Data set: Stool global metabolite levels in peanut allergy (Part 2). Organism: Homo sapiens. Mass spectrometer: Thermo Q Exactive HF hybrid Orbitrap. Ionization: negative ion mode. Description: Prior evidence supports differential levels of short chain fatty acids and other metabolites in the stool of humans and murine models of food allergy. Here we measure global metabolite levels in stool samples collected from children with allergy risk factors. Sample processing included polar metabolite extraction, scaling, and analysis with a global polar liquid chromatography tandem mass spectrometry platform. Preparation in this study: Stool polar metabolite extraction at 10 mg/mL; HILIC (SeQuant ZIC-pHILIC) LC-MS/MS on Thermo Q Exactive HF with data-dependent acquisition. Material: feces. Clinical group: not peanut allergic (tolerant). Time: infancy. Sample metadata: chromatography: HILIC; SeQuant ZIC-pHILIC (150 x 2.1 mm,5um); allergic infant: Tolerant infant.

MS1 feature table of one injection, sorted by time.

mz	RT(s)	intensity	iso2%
113.006	5	1.1e5	-
88.824	5	4.9e4	-
89.223	5	4.8e4	-
181.071	5	4.2e4	-
207.050	6	1.6e5	-
239.077	6	4.0e4	-
124.040	8	2.7e5	-
108.045	8	2.5e5	-
122.024	8	2.4e5	-
80.011	8	2.0e5	-
116.928	8	1.9e5	-
94.029	8	1.8e5	-
149.060	8	1.8e5	-
164.071	8	1.7e5	-
146.024	8	1.6e5	-
84.990	8	1.6e5	-
131.034	8	1.5e5	-
281.248	8	1.5e5	-
98.966	8	1.5e5	-
80.964	8	1.3e5	-
179.055	8	1.2e5	-
165.040	8	1.2e5	-
193.071	8	1.2e5	-
143.034	8	1.1e5	-
150.056	8	1.0e5	-
124.001	8	9.6e4	-
122.032	8	9.1e4	-
142.051	8	9.0e4	-
160.061	8	8.6e4	-
110.024	8	8.2e4	-
123.055	8	8.2e4	-
136.040	8	8.0e4	-
144.066	8	8.0e4	-
135.066	8	8.0e4	-
171.102	8	7.8e4	-
137.104	8	7.5e4	-
113.035	8	7.3e4	-
137.024	8	7.1e4	-
109.039	8	7.1e4	-
114.019	8	6.9e4	-
90.987	8	6.7e4	-
112.051	8	6.6e4	-
163.061	8	6.1e4	-
162.056	8	5.9e4	-
112.040	8	5.9e4	-
284.268	8	5.7e4	-
144.045	8	5.7e4	-
167.081	8	5.7e4	-
122.966	8	5.6e4	-
150.001	8	5.6e4	-
137.035	8	5.5e4	-
95.024	8	5.2e4	-
241.217	8	4.9e4	-
127.050	8	4.8e4	-
156.066	8	4.7e4	-
154.050	8	4.7e4	-
96.008	8	4.5e4	-
121.050	8	4.5e4	-
140.034	8	4.4e4	-
165.066	8	4.2e4	-
171.065	8	4.0e4	-
181.050	8	4.0e4	-
114.055	9	2.7e5	-
171.138	9	1.7e5	-
85.028	9	1.5e5	-
151.039	9	1.4e5	-
128.071	9	1.2e5	-
199.170	9	1.0e5	-
178.087	9	9.4e4	-
233.155	9	9.0e4	-
74.024	9	7.8e4	-
86.024	9	7.4e4	-
239.059	9	6.4e4	-
126.055	9	5.3e4	-
205.134	9	5.0e4	-
199.076	9	4.8e4	-
103.998	9	3.9e4	-
98.024	10	2.2e5	-
129.091	10	8.3e4	-
89.009	12	2.1e5	-
117.055	12	7.1e4	-
93.000	14	1.0e5	-
135.044	14	5.8e4	-
89.008	17	2.0e5	-
129.091	17	6.6e4	-
110.024	17	4.3e4	-
126.055	18	4.3e4	-
114.935	18	4.0e4	-
169.098	18	4.0e4	-
149.060	19	5.2e4	-
83.024	20	4.5e4	-
128.035	22	4.4e4	-
124.040	23	5.6e4	-
93.018	23	4.0e4	-
234.169	26	1.4e5	-
109.040	26	5.3e4	-
129.091	26	4.5e4	-
91.039	27	1.1e5	-
129.055	29	8.2e4	-
89.008	29	7.2e4	-
